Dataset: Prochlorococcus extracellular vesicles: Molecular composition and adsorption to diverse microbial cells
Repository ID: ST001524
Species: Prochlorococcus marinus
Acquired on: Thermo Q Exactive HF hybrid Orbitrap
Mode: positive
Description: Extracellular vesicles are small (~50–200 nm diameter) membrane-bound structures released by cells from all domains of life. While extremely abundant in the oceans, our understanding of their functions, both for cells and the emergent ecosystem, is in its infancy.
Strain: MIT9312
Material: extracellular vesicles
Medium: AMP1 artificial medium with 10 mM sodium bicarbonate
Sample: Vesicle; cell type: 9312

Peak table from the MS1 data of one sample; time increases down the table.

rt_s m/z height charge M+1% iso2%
916 117.070 3.9e4 - - -
923 183.073 4.2e4 - - -
929 161.980 3.0e5 - - -
930 156.138 7.7e4 - - -
930 176.071 4.0e4 - - -
931 126.078 6.0e4 - - -
931 142.119 6.0e4 - - -
931 210.058 5.7e4 - - -
931 115.060 5.5e4 - - -
931 216.086 4.7e4 - - -
931 104.082 4.2e4 - - -
932 155.118 5.6e4 - - -
932 241.155 4.2e4 - - -
933 119.090 3.5e5 - - -
933 189.114 4.8e4 - - -
933 415.211 4.0e4 - - -
934 124.076 4.2e4 - - -
934 272.970 4.1e4 - - -
935 599.825 4.6e4 - - -
936 163.978 5.3e4 - - -
936 480.880 3.9e4 - - -
937 153.114 5.2e4 - - -
937 153.102 4.7e4 - - -
937 152.118 4.7e4 - - -
937 156.113 4.3e4 - - -
939 144.081 4.7e4 - - -
939 655.780 4.4e4 - - -
939 318.112 4.3e4 - - -
941 206.008 5.9e4 - - -
943 162.103 4.0e4 - - -
944 599.825 4.2e4 - - -
944 113.060 3.9e4 - - -
946 394.353 3.9e4 - - -
947 304.176 8.4e4 - - -
947 828.766 7.1e4 - - -
947 220.033 5.0e4 - - -
947 242.223 4.5e4 - - -
947 514.860 4.3e4 - - -
947 244.001 3.9e4 - - -
947 684.203 3.9e4 - - -
948 392.915 4.0e4 - - -
949 115.060 4.8e4 - - -
951 128.118 1.7e5 - - -
951 437.868 1.2e5 - - -
951 115.123 4.3e4 - - -
952 245.186 4.1e4 - - -
952 480.880 4.1e4 - - -
952 437.909 4.0e4 - - -
953 576.799 4.1e4 - - -
954 160.133 4.6e4 - - -
955 205.011 1.1e5 - - -
955 246.038 1.0e5 - - -
955 313.996 6.8e4 - - -
955 323.967 4.6e4 - - -
955 137.090 3.9e4 - - -
956 458.850 2.0e5 - - -
956 181.015 6.2e4 - - -
956 180.113 4.2e4 - - -
957 730.794 7.0e4 - - -
958 632.820 9.1e4 - - -
958 144.113 6.3e4 - - -
959 133.076 4.2e4 - - -
962 165.077 6.9e4 - - -
962 142.119 5.6e4 - - -
962 234.077 4.9e4 - - -
962 84.045 4.8e4 - - -
962 102.075 4.8e4 - - -
963 208.133 4.0e4 - - -
964 162.981 4.2e4 - - -
965 115.061 4.3e4 - - -
965 87.067 3.9e4 - - -
966 438.864 1.0e5 - - -
966 212.165 5.2e4 - - -
967 192.138 4.0e4 - - -
968 153.114 4.7e4 - - -
970 216.086 5.5e4 - - -
971 89.035 3.9e4 - - -
972 177.958 6.3e4 - - -
972 225.196 4.3e4 - - -
972 282.030 4.0e4 - - -
972 188.958 3.9e4 - - -
973 537.166 5.4e4 - - -
973 129.070 4.8e4 - - -
973 186.160 3.9e4 - - -
974 142.119 6.1e4 - - -
974 158.097 4.7e4 - - -
974 144.081 4.0e4 - - -
975 245.186 5.3e4 - - -
975 163.075 4.8e4 - - -
976 188.093 4.3e4 - - -
978 107.061 4.8e4 - - -
978 244.191 4.2e4 - - -
979 153.066 4.5e4 - - -
980 139.098 3.3e5 - - -
980 576.786 4.9e4 - - -
980 353.936 4.7e4 - - -
980 158.027 4.5e4 - - -
981 648.785 8.2e4 - - -
981 753.755 7.1e4 - - -
981 850.735 5.8e4 - - -
